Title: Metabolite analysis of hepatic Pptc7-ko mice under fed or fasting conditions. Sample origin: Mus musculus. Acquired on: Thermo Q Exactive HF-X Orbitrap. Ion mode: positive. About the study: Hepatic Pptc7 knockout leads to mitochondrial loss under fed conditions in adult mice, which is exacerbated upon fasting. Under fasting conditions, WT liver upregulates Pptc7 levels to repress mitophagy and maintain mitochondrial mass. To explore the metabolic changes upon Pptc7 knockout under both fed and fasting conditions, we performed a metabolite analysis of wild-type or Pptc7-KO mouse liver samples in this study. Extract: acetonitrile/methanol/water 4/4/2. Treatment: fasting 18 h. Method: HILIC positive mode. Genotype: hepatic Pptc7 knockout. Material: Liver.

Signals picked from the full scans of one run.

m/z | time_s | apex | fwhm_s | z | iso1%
217.1907 | 268 | 3.1e5 | 13 | - | -
538.2801 | 269 | 2.0e6 | 86 | - | -
516.2983 | 269 | 1.1e6 | 66 | - | -
302.2320 | 269 | 2.8e5 | 9 | - | -
157.1697 | 270 | 3.0e5 | 11 | - | -
149.0183 | 271 | 6.2e5 | 61 | - | -
228.2318 | 271 | 3.4e5 | 13 | - | -
190.1798 | 272 | 2.8e5 | 15 | - | -
164.0564 | 273 | 5.3e5 | 26 | - | -
228.2682 | 273 | 4.9e5 | 11 | 1 | 20
104.1073 | 274 | 1.3e6 | 42 | - | -
232.1184 | 274 | 6.3e5 | 10 | - | -
201.1594 | 274 | 4.2e5 | 28 | - | -
182.1901 | 274 | 2.8e5 | 12 | - | -
112.0507 | 276 | 9.2e5 | 11 | - | -
130.0614 | 276 | 2.9e5 | 6 | - | -
107.9670 | 277 | 1.7e6 | 73 | - | -
792.6035 | 279 | 3.4e6 | 10 | 1 | 59
505.4103 | 279 | 6.7e5 | 13 | 1 | 34
131.1564 | 279 | 4.4e5 | 11 | - | -
81.0452 | 281 | 9.8e5 | 12 | - | -
202.2161 | 281 | 5.3e5 | 103 | - | -
126.8953 | 281 | 2.8e5 | 21 | - | -
216.1413 | 281 | 1.1e6 | 11 | 1 | 12
98.0716 | 283 | 7.5e5 | 12 | - | -
113.0711 | 283 | 5.4e5 | 12 | - | -
200.2369 | 284 | 2.4e6 | 10 | 1 | 14
289.2480 | 284 | 7.7e5 | 12 | - | -
282.2785 | 285 | 8.8e5 | 16 | 1 | 20
274.2006 | 286 | 3.6e5 | 10 | - | -
270.3149 | 287 | 4.9e5 | 13 | - | -
286.3099 | 294 | 9.9e5 | 13 | 1 | 21
175.1261 | 294 | 5.9e5 | 11 | - | -
174.1486 | 296 | 7.7e5 | 26 | - | -
276.0871 | 297 | 1.4e6 | 21 | 1 | 12
172.2057 | 299 | 5.0e5 | 11 | - | -
242.2838 | 299 | 4.8e5 | 12 | - | -
292.0609 | 299 | 3.4e5 | 20 | - | -
98.0716 | 302 | 6.3e5 | 4 | - | -
260.1852 | 302 | 3.6e5 | 11 | - | -
286.0892 | 302 | 3.9e5 | 20 | - | -
446.2529 | 303 | 3.1e5 | 149 | 1 | 29
200.1641 | 306 | 3.4e5 | 16 | - | -
258.2787 | 307 | 2.5e6 | 12 | 1 | 17
123.9407 | 307 | 1.5e6 | 155 | - | -
316.2840 | 307 | 1.0e6 | 16 | - | -
162.0580 | 307 | 4.3e5 | 70 | - | -
155.1540 | 307 | 3.8e5 | 19 | - | -
211.9960 | 308 | 1.5e6 | 44 | - | -
156.1381 | 308 | 5.9e5 | 105 | - | -
81.0452 | 311 | 1.4e6 | 3 | - | -
98.0716 | 311 | 8.5e5 | 3 | - | -
227.9699 | 312 | 5.6e5 | 42 | - | -
166.0972 | 313 | 4.3e5 | 78 | - | -
128.0818 | 314 | 3.8e5 | 28 | - | -
190.0142 | 314 | 2.8e5 | 33 | - | -
246.2423 | 315 | 1.6e6 | 18 | - | -
305.2250 | 315 | 7.3e5 | 11 | 1 | 23
296.9734 | 315 | 3.5e5 | 36 | - | -
190.1182 | 315 | 3.4e5 | 16 | - | -
750.5180 | 315 | 3.1e5 | 74 | - | -
726.4611 | 317 | 6.1e5 | 165 | 1 | 48
298.1140 | 317 | 6.1e5 | 25 | - | -
892.6927 | 319 | 1.1e6 | 11 | 1 | 56
106.0687 | 320 | 3.5e5 | 26 | - | -
246.1695 | 323 | 4.8e5 | 13 | - | -
364.2838 | 327 | 6.5e5 | 17 | 1 | 25
186.2213 | 327 | 6.0e5 | 14 | - | -
176.0373 | 329 | 3.6e5 | 86 | - | -
210.1332 | 330 | 2.7e6 | 23 | 1 | 10
139.9144 | 330 | 1.6e6 | 224 | - | -
172.0787 | 330 | 5.3e5 | 13 | - | -
301.1938 | 330 | 4.1e5 | 13 | - | -
224.8918 | 330 | 3.6e5 | 275 | - | -
74.0970 | 334 | 9.0e5 | 147 | - | -
166.0972 | 334 | 3.8e5 | 5 | - | -
371.2281 | 335 | 3.8e5 | 26 | - | -
79.9902 | 338 | 2.0e6 | 177 | - | -
462.3932 | 338 | 3.1e5 | 27 | - | -
864.6619 | 338 | 2.8e5 | 13 | 1 | 59
84.0812 | 339 | 1.0e6 | 69 | - | -
202.2162 | 341 | 3.6e6 | 14 | 1 | 12
81.0452 | 344 | 1.5e6 | 3 | - | -
98.0716 | 344 | 8.1e5 | 10 | - | -
166.0973 | 346 | 4.5e5 | 19 | - | -
890.5424 | 349 | 6.2e5 | 25 | 1 | 64
455.1878 | 349 | 3.4e5 | 14 | - | -
277.1398 | 349 | 3.3e5 | 15 | - | -
250.0794 | 351 | 7.1e5 | 24 | - | -
228.0975 | 352 | 1.4e6 | 25 | - | -
107.9670 | 352 | 1.6e6 | 17 | - | -
192.1592 | 352 | 1.2e6 | 27 | - | -
98.0716 | 353 | 7.1e5 | 5 | - | -
113.0540 | 354 | 4.4e5 | 28 | - | -
200.1642 | 361 | 1.6e6 | 15 | 1 | 13
533.3247 | 362 | 1.6e6 | 61 | 1 | 27
446.3986 | 362 | 3.6e5 | 18 | - | -
708.5105 | 362 | 1.3e6 | 142 | 1 | 52
462.2663 | 362 | 1.2e6 | 60 | - | -
665.4592 | 363 | 2.8e6 | 167 | - | -
680.4790 | 363 | 2.8e6 | 167 | - | -
694.4947 | 363 | 1.1e6 | 108 | 1 | 48
81.0452 | 364 | 1.3e6 | 5 | - | -
498.2875 | 364 | 9.3e5 | 59 | 1 | 30
374.3622 | 364 | 8.1e5 | 16 | 1 | 29
776.5556 | 364 | 3.9e5 | 23 | 1 | 61
170.0479 | 365 | 9.4e5 | 16 | - | -
194.0843 | 366 | 5.9e5 | 50 | - | -
112.0871 | 368 | 1.5e6 | 30 | 1 | 7
79.9902 | 369 | 2.0e6 | 17 | - | -
166.0973 | 369 | 4.1e5 | 4 | - | -
164.9670 | 370 | 3.2e5 | 255 | - | -
138.1024 | 371 | 5.7e5 | 70 | - | -
682.4852 | 371 | 3.8e5 | 101 | - | -
81.0452 | 373 | 9.4e5 | 3 | - | -
98.0716 | 373 | 7.5e5 | 2 | - | -
174.1850 | 375 | 2.1e6 | 15 | 1 | 13
104.9925 | 375 | 2.9e6 | 232 | - | -
752.5580 | 377 | 4.0e5 | 30 | - | -
750.5410 | 377 | 3.9e5 | 33 | - | -
463.2696 | 377 | 3.6e5 | 70 | - | -
166.0972 | 377 | 3.8e5 | 5 | - | -
177.1383 | 378 | 7.6e5 | 67 | - | -
148.0602 | 378 | 7.5e5 | 190 | - | -
71.0609 | 379 | 7.5e5 | 259 | - | -
346.3308 | 380 | 2.5e6 | 16 | - | -
81.0452 | 380 | 1.3e6 | 4 | - | -
748.5261 | 380 | 1.1e6 | 22 | - | -
98.0716 | 380 | 9.0e5 | 7 | - | -
347.3342 | 382 | 5.3e5 | 16 | - | -
194.1536 | 382 | 4.3e5 | 14 | - | -
171.1489 | 382 | 2.1e6 | 20 | 1 | 10
749.5302 | 382 | 5.1e5 | 23 | - | -
460.2683 | 382 | 4.9e5 | 128 | - | -
526.4305 | 382 | 3.7e5 | 214 | - | -
570.4566 | 382 | 3.5e5 | 116 | - | -
307.1467 | 384 | 6.5e5 | 14 | 1 | 20
204.1868 | 384 | 3.3e5 | 22 | - | -
141.9126 | 384 | 3.3e5 | 196 | - | -
102.0916 | 386 | 1.1e6 | 39 | - | -
289.2562 | 387 | 5.9e5 | 52 | - | -
123.0553 | 388 | 2.0e6 | 7 | - | -
432.3827 | 388 | 6.5e5 | 17 | 1 | 30
448.4139 | 388 | 3.7e5 | 16 | - | -
402.3358 | 388 | 3.0e5 | 17 | - | -
812.5176 | 388 | 2.5e6 | 18 | 1 | 48
724.5267 | 388 | 1.4e6 | 16 | 1 | 37
432.2373 | 388 | 9.8e5 | 187 | 1 | 27
666.4621 | 388 | 5.1e5 | 131 | - | -
332.3154 | 388 | 4.7e5 | 13 | 1 | 24
270.2422 | 389 | 4.2e5 | 181 | - | -
390.3570 | 389 | 3.0e5 | 10 | - | -
167.1289 | 389 | 2.9e5 | 62 | - | -
649.5179 | 390 | 5.8e5 | 17 | 1 | 56
828.4928 | 390 | 4.0e5 | 17 | - | -
247.0933 | 390 | 3.0e5 | 49 | - | -
814.5332 | 391 | 1.4e6 | 19 | 1 | 54
607.3902 | 391 | 5.4e5 | 96 | - | -
438.3781 | 391 | 3.7e5 | 211 | - | -
104.1073 | 391 | 2.0e6 | 120 | - | -
81.0452 | 392 | 1.2e6 | 2 | - | -
132.0476 | 392 | 6.9e5 | 15 | - | -
98.0716 | 392 | 6.7e5 | 2 | - | -
261.1627 | 393 | 1.1e6 | 14 | 1 | 16
789.5228 | 393 | 1.8e6 | 16 | - | -
681.4824 | 393 | 1.3e6 | 167 | - | -
810.5039 | 393 | 4.6e5 | 21 | 1 | 55
123.0553 | 394 | 1.7e6 | 28 | - | -
86.0969 | 394 | 2.6e6 | 94 | - | -
123.9407 | 394 | 1.4e6 | 32 | - | -
120.9663 | 394 | 9.2e5 | 130 | - | -
74.0970 | 394 | 7.6e5 | 37 | - | -
284.0984 | 394 | 5.5e5 | 34 | - | -
172.0787 | 396 | 1.9e6 | 13 | 1 | 9
651.5339 | 396 | 5.3e5 | 14 | - | -
788.5189 | 396 | 3.5e6 | 16 | - | -
794.5611 | 396 | 2.0e6 | 14 | 1 | 21
625.5175 | 396 | 7.5e5 | 16 | 1 | 37
694.4216 | 396 | 3.8e5 | 16 | - | -
162.1486 | 396 | 3.6e5 | 18 | - | -
79.9902 | 397 | 1.8e6 | 35 | - | -
803.4791 | 398 | 5.3e5 | 13 | 1 | 74
784.4907 | 398 | 4.5e5 | 13 | - | -
623.5023 | 399 | 2.2e6 | 12 | 1 | 45
809.4890 | 399 | 2.8e5 | 11 | - | -
802.4763 | 400 | 1.1e6 | 10 | - | -
785.4954 | 400 | 3.4e5 | 19 | - | -
100.0508 | 400 | 3.0e5 | 16 | - | -
124.0869 | 403 | 3.7e6 | 12 | - | -
362.3256 | 403 | 1.7e6 | 11 | 1 | 22
81.0452 | 403 | 1.0e6 | 3 | - | -
808.4860 | 403 | 7.8e5 | 9 | - | -
98.0716 | 403 | 6.5e5 | 4 | - | -
113.0711 | 403 | 5.5e5 | 3 | - | -
482.4044 | 403 | 4.2e5 | 219 | - | -
750.5141 | 403 | 3.3e5 | 19 | - | -
313.1033 | 403 | 2.8e5 | 10 | - | -
232.1362 | 403 | 3.4e5 | 14 | - | -
599.5025 | 404 | 1.1e6 | 12 | 1 | 48
120.9662 | 404 | 9.0e5 | 11 | - | -
97.0764 | 404 | 6.4e5 | 167 | - | -
434.3983 | 404 | 4.4e5 | 10 | 1 | 31
778.4762 | 404 | 3.8e5 | 8 | 1 | 39
254.1171 | 405 | 3.9e5 | 17 | - | -
760.4917 | 406 | 4.9e5 | 9 | - | -
205.9435 | 406 | 4.0e5 | 33 | - | -
258.1081 | 406 | 3.3e5 | 16 | - | -
212.0948 | 407 | 1.1e6 | 180 | - | -
98.0716 | 407 | 5.2e5 | 3 | - | -
234.0766 | 407 | 4.3e5 | 21 | - | -
130.1589 | 408 | 1.7e6 | 23 | - | -
701.4084 | 408 | 1.3e6 | 202 | - | -
333.3338 | 408 | 8.3e5 | 22 | - | -
360.3616 | 408 | 4.1e5 | 14 | - | -
270.3150 | 408 | 4.0e5 | 24 | - | -
614.4828 | 408 | 2.9e5 | 64 | - | -
893.6960 | 409 | 4.4e5 | 22 | 1 | 30
780.4922 | 409 | 3.0e5 | 7 | - | -
601.5179 | 410 | 1.0e6 | 7 | 1 | 46
199.0009 | 410 | 5.1e5 | 51 | - | -
126.0661 | 410 | 3.7e5 | 19 | - | -
332.3304 | 410 | 3.2e6 | 24 | - | -
111.0918 | 410 | 1.0e6 | 40 | - | -
603.5332 | 410 | 8.9e5 | 8 | 1 | 31
265.1000 | 410 | 6.1e5 | 10 | - | -
473.2639 | 410 | 3.8e5 | 22 | - | -
146.0186 | 411 | 2.8e6 | 42 | - | -
139.1309 | 411 | 7.0e5 | 65 | - | -
714.5056 | 413 | 2.0e6 | 7 | 1 | 47
736.4886 | 413 | 4.1e5 | 13 | 1 | 58
124.0869 | 413 | 2.7e6 | 7 | - | -
575.5025 | 413 | 1.5e6 | 6 | 1 | 44
538.2801 | 413 | 1.4e6 | 9 | 1 | 28
865.5255 | 413 | 8.7e5 | 9 | 1 | 55
702.4121 | 413 | 6.9e5 | 34 | - | -
892.6930 | 413 | 6.2e5 | 26 | - | -
202.9689 | 413 | 6.2e5 | 28 | - | -
836.5472 | 413 | 5.5e5 | 21 | - | -
432.2734 | 413 | 5.5e5 | 7 | - | -
754.4774 | 413 | 4.6e5 | 5 | 1 | 42
106.0459 | 413 | 4.5e5 | 142 | - | -
760.9611 | 413 | 4.3e5 | 4 | - | -
218.9429 | 413 | 3.6e5 | 28 | - | -
482.3234 | 413 | 3.6e5 | 19 | - | -
289.2925 | 413 | 3.5e5 | 19 | - | -
316.2224 | 413 | 3.3e5 | 13 | - | -
220.1328 | 413 | 2.9e5 | 9 | - | -
721.5057 | 414 | 1.9e6 | 54 | 1 | 52
130.1589 | 414 | 1.7e6 | 7 | - | -
313.2842 | 414 | 1.7e6 | 21 | 1 | 20
480.2771 | 414 | 1.5e6 | 10 | 1 | 32
272.2942 | 414 | 5.2e5 | 44 | - | -
914.5317 | 414 | 4.8e5 | 9 | 1 | 50
560.2619 | 414 | 4.8e5 | 10 | - | -
526.2918 | 414 | 4.3e5 | 19 | 1 | 34
98.0716 | 414 | 4.3e5 | 3 | - | -
334.2944 | 414 | 4.0e5 | 11 | - | -
138.0548 | 414 | 3.4e5 | 15 | - | -
716.9352 | 414 | 3.4e5 | 6 | - | -
111.5193 | 414 | 3.2e5 | 18 | - | -
259.2821 | 414 | 3.1e5 | 28 | - | -
718.9118 | 414 | 2.8e5 | 13 | - | -
303.1990 | 415 | 4.5e5 | 18 | - | -
139.1227 | 415 | 3.5e5 | 31 | - | -
107.9670 | 416 | 1.7e6 | 55 | - | -
302.1956 | 416 | 2.4e6 | 15 | - | -
124.1120 | 416 | 6.2e5 | 26 | - | -
104.1072 | 417 | 2.4e6 | 21 | 1 | 6
244.2631 | 417 | 1.8e6 | 36 | 1 | 18
265.1541 | 417 | 9.1e5 | 15 | 1 | 17
239.1054 | 417 | 6.5e5 | 9 | - | -
454.2918 | 417 | 5.5e5 | 23 | - | -
158.1537 | 417 | 4.5e5 | 10 | - | -
156.1016 | 417 | 4.3e5 | 9 | - | -
144.1381 | 417 | 3.3e5 | 10 | - | -
867.5385 | 417 | 2.8e5 | 14 | - | -
115.1231 | 418 | 1.2e6 | 15 | - | -
913.5276 | 418 | 7.4e5 | 14 | - | -
130.0861 | 418 | 5.0e5 | 11 | - | -
889.5264 | 418 | 6.7e5 | 11 | - | -
716.4347 | 418 | 5.9e5 | 29 | - | -
462.3934 | 418 | 4.9e5 | 10 | - | -
332.0957 | 418 | 4.6e5 | 8 | - | -
113.1075 | 418 | 3.6e5 | 28 | - | -
356.2788 | 418 | 3.6e5 | 13 | - | -
86.0969 | 419 | 2.7e6 | 26 | 1 | 7
130.1589 | 419 | 1.8e6 | 7 | - | -
186.9950 | 419 | 1.3e6 | 27 | - | -
307.0433 | 419 | 1.3e6 | 7 | - | -
261.1627 | 419 | 1.2e6 | 10 | 1 | 16
267.1156 | 419 | 4.6e5 | 12 | - | -
94.0454 | 419 | 3.3e5 | 20 | - | -
518.3165 | 419 | 3.2e5 | 12 | - | -
125.1073 | 419 | 1.2e6 | 12 | - | -
196.1805 | 419 | 1.0e6 | 9 | - | -
231.1699 | 419 | 9.8e5 | 26 | - | -
187.0532 | 419 | 4.5e5 | 8 | - | -
343.2948 | 419 | 4.1e5 | 6 | - | -
540.3298 | 419 | 3.6e5 | 19 | - | -
140.0679 | 419 | 3.0e5 | 14 | - | -
262.2371 | 420 | 1.8e6 | 8 | - | -
256.2993 | 420 | 1.4e6 | 20 | - | -
931.5255 | 420 | 5.8e5 | 7 | - | -
562.3427 | 420 | 5.5e5 | 12 | - | -
738.9472 | 420 | 5.1e5 | 15 | - | -
878.5687 | 420 | 4.6e5 | 3 | - | -
651.5328 | 420 | 4.5e5 | 4 | - | -
262.1908 | 420 | 4.4e5 | 12 | - | -
222.0545 | 420 | 4.3e5 | 23 | - | -
805.0499 | 420 | 4.2e5 | 6 | - | -
851.5432 | 420 | 4.1e5 | 7 | - | -
178.0720 | 420 | 3.5e5 | 7 | - | -
170.0921 | 420 | 3.4e5 | 21 | - | -
817.0502 | 420 | 3.0e5 | 9 | - | -
200.9963 | 420 | 3.0e5 | 32 | - | -
807.0664 | 420 | 2.9e5 | 5 | - | -
909.5441 | 421 | 2.5e6 | 7 | 1 | 67
625.5179 | 421 | 1.3e6 | 5 | 1 | 46
852.5483 | 421 | 1.3e6 | 8 | 1 | 57
872.5557 | 421 | 7.2e5 | 8 | - | -
885.5472 | 421 | 6.8e5 | 5 | 1 | 63
221.1315 | 421 | 5.1e5 | 14 | - | -
270.0909 | 421 | 4.7e5 | 7 | - | -
884.5454 | 421 | 4.4e5 | 6 | - | -
346.2370 | 421 | 3.4e5 | 7 | - | -
819.0667 | 421 | 3.2e5 | 5 | - | -
874.5604 | 421 | 3.1e5 | 5 | - | -
887.5621 | 421 | 2.7e6 | 6 | 1 | 59
904.5882 | 421 | 2.6e6 | 6 | 1 | 48
104.1072 | 421 | 2.0e6 | 4 | - | -
102.1280 | 421 | 2.0e6 | 16 | - | -
848.6113 | 422 | 8.4e5 | 7 | - | -
848.5524 | 422 | 7.9e5 | 12 | - | -
760.4588 | 422 | 4.4e5 | 7 | - | -
563.2643 | 422 | 4.1e5 | 5 | - | -
816.5881 | 422 | 4.0e5 | 4 | - | -
694.9214 | 422 | 3.3e5 | 8 | - | -
174.1485 | 422 | 2.4e6 | 13 | - | -
81.0452 | 422 | 1.2e6 | 4 | - | -
206.0830 | 422 | 7.9e5 | 12 | - | -
240.1014 | 423 | 1.3e6 | 8 | - | -
132.0476 | 423 | 1.2e6 | 5 | - | -
205.0906 | 423 | 7.8e5 | 15 | - | -
790.5721 | 424 | 1.5e6 | 7 | 1 | 49
792.5869 | 424 | 1.5e6 | 8 | 1 | 43
860.6152 | 424 | 1.3e6 | 7 | 1 | 64
769.5916 | 424 | 8.4e5 | 9 | - | -
849.6158 | 424 | 4.9e5 | 7 | - | -
782.9729 | 424 | 4.8e5 | 8 | - | -
794.6034 | 424 | 2.4e6 | 8 | 1 | 69
766.5724 | 424 | 2.0e6 | 7 | 1 | 43
802.5351 | 424 | 2.0e6 | 10 | 1 | 52
824.6157 | 424 | 1.4e6 | 7 | 1 | 53
818.6029 | 424 | 1.3e6 | 7 | 1 | 48
827.5362 | 424 | 4.2e5 | 7 | - | -
844.5242 | 425 | 3.2e6 | 10 | 1 | 53
793.5555 | 425 | 1.3e6 | 8 | - | -
599.5029 | 425 | 9.8e5 | 4 | - | -
600.5054 | 425 | 6.5e5 | 3 | - | -
870.5403 | 425 | 6.0e5 | 8 | - | -
794.0600 | 425 | 5.7e5 | 6 | - | -
873.5578 | 425 | 5.3e5 | 9 | - | -
805.0639 | 425 | 4.6e5 | 4 | - | -
860.5414 | 425 | 3.9e5 | 9 | - | -
818.5665 | 425 | 1.5e6 | 8 | 1 | 48
820.6192 | 425 | 7.0e5 | 7 | 1 | 65
792.5518 | 427 | 2.5e6 | 8 | - | -
794.5654 | 427 | 1.9e6 | 10 | - | -
759.9225 | 427 | 9.4e5 | 4 | - | -
783.9849 | 427 | 7.9e5 | 5 | - | -
768.5880 | 427 | 1.7e6 | 7 | - | -
821.5275 | 427 | 1.5e6 | 10 | - | -
772.5475 | 427 | 3.9e5 | 8 | - | -
800.6160 | 428 | 2.0e6 | 7 | 1 | 77
769.5566 | 428 | 1.3e6 | 10 | - | -
795.5687 | 428 | 8.2e5 | 9 | - | -
794.5054 | 428 | 6.7e5 | 10 | - | -
774.5612 | 428 | 5.7e5 | 10 | - | -
728.5214 | 428 | 4.8e5 | 8 | - | -
95.7003 | 428 | 3.2e5 | 4 | - | -
824.5520 | 429 | 1.1e6 | 9 | 1 | 55
188.0559 | 430 | 6.8e5 | 12 | - | -
575.5028 | 430 | 5.8e5 | 3 | - | -
363.2997 | 430 | 5.0e5 | 11 | - | -
743.5394 | 430 | 3.2e5 | 4 | - | -
718.5746 | 430 | 2.9e5 | 5 | - | -
763.7095 | 430 | 1.1e6 | 6 | - | -
753.4785 | 430 | 1.0e6 | 4 | - | -
770.0595 | 430 | 6.7e5 | 4 | - | -
729.5243 | 430 | 5.3e5 | 5 | - | -
746.5663 | 431 | 2.9e6 | 6 | 1 | 50
746.6042 | 431 | 1.1e6 | 5 | - | -
86.0968 | 432 | 3.5e6 | 4 | - | -
720.5892 | 432 | 5.0e5 | 5 | - | -
128.1433 | 432 | 3.8e5 | 6 | - | -
706.5359 | 432 | 2.1e6 | 4 | 1 | 55
720.5518 | 432 | 1.4e6 | 4 | 1 | 34
781.0507 | 432 | 1.4e6 | 4 | 1 | 57
793.5572 | 432 | 1.2e6 | 5 | - | -
752.5230 | 432 | 9.6e5 | 11 | 1 | 52
